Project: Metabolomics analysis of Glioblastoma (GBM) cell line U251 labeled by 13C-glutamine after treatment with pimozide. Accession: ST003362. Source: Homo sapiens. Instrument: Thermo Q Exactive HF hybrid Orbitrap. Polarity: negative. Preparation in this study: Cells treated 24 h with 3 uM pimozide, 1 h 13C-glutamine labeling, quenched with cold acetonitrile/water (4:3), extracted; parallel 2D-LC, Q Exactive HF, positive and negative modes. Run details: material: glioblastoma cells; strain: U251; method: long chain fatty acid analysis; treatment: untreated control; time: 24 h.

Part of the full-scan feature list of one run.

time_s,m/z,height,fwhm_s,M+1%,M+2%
384,380.245,1.8e5,7,22,-
385,249.153,7.0e4,29,-,-
385,447.166,9.1e4,7,28,-
385,201.150,6.7e4,8,-,-
386,251.165,7.6e4,10,-,-
386,213.150,4.0e5,26,-,-
388,283.101,9.5e4,10,16,-
389,187.134,4.4e5,8,12,-
390,185.082,1.2e5,13,-,-
390,303.145,2.4e5,11,17,-
390,253.181,1.6e5,6,-,-
391,201.114,1.6e5,14,-,-
391,317.107,1.0e5,8,19,-
393,265.142,1.2e5,6,-,-
393,353.197,7.4e4,6,-,-
394,456.079,1.8e5,5,32,39
394,415.234,9.2e4,30,-,-
395,225.150,1.9e5,13,-,-
396,443.224,6.6e4,4,31,-
397,533.106,6.8e4,6,35,-
399,379.234,2.0e5,4,22,-
399,365.219,1.7e5,4,19,-
399,487.255,6.8e4,8,-,-
399,473.239,6.8e4,9,-,-
401,361.132,1.1e5,7,20,-
401,313.148,9.3e4,7,-,-
401,337.054,4.1e5,10,21,-
403,340.196,1.9e5,3,31,-
403,461.180,7.9e4,9,29,-
404,313.201,6.3e4,14,-,-
404,227.129,1.6e5,7,14,-
405,191.108,1.8e5,13,-,-
405,237.150,1.4e5,10,-,-
406,431.171,2.4e5,9,27,7
406,445.187,3.4e5,9,29,-
407,215.166,1.7e5,5,-,-
409,239.129,3.0e5,14,14,-
410,340.196,1.3e5,4,-,-
410,257.140,6.8e4,12,-,-
411,269.130,1.5e5,5,-,-
411,324.231,3.8e5,4,-,-
411,229.010,6.1e4,208,-,-
411,371.176,9.3e4,4,-,-
411,265.011,6.1e4,122,-,-
411,461.071,1.8e5,8,-,-
411,351.250,9.6e4,4,16,-
411,461.210,1.1e5,4,-,-
411,325.235,7.3e4,4,-,-
412,326.228,1.2e5,4,-,-
412,431.082,1.1e5,4,14,-
412,279.127,1.0e5,8,-,-
412,212.138,8.0e4,7,-,-
412,245.003,7.1e4,151,-,-
412,295.155,1.3e5,35,-,-
413,410.303,1.1e5,4,31,-
413,481.295,2.1e5,4,-,-
413,467.280,1.9e5,4,27,-
413,323.150,1.1e5,7,-,-
413,251.165,6.5e4,6,-,-
413,422.312,6.4e4,4,-,-
414,384.287,8.1e4,3,-,-
414,388.290,4.1e5,4,-,-
414,459.218,1.2e5,4,-,-
414,337.171,2.7e5,4,26,-
414,469.288,7.7e4,3,-,-
414,389.293,7.0e4,3,-,-
415,229.145,2.7e5,8,13,-
415,229.181,1.1e5,6,-,-
415,209.145,6.8e4,8,-,-
416,313.166,9.4e4,14,-,-
416,269.176,6.4e4,21,-,-
416,418.281,6.6e4,4,-,-
417,199.134,2.3e5,8,-,-
418,454.293,1.5e5,6,24,-
419,451.318,1.8e5,6,30,-
419,509.232,8.7e4,5,39,-
419,427.273,8.1e4,6,-,-
419,437.303,2.3e5,5,26,-
421,227.166,2.9e5,9,-,-
421,329.197,7.0e4,18,-,-
422,311.187,8.7e4,9,21,-
422,372.276,1.3e5,4,22,-
422,453.244,6.9e4,4,-,-
423,281.176,1.3e5,14,-,-
424,448.196,7.1e4,2,-,-
425,285.207,7.0e4,15,-,-
425,201.150,2.1e5,6,-,-
425,286.239,1.0e5,3,-,-
426,274.995,6.8e4,200,-,-
426,209.155,9.8e4,18,-,-
426,388.271,3.3e5,4,21,-
426,383.016,7.2e4,150,-,-
426,549.104,7.7e4,11,-,-
426,283.155,6.1e4,11,-,-
427,307.001,1.1e5,210,-,-
427,194.083,6.8e4,13,-,-
427,654.421,1.4e5,3,34,-
428,461.181,1.5e5,6,-,-
428,289.011,8.8e4,264,-,-
428,428.314,7.8e4,3,36,-
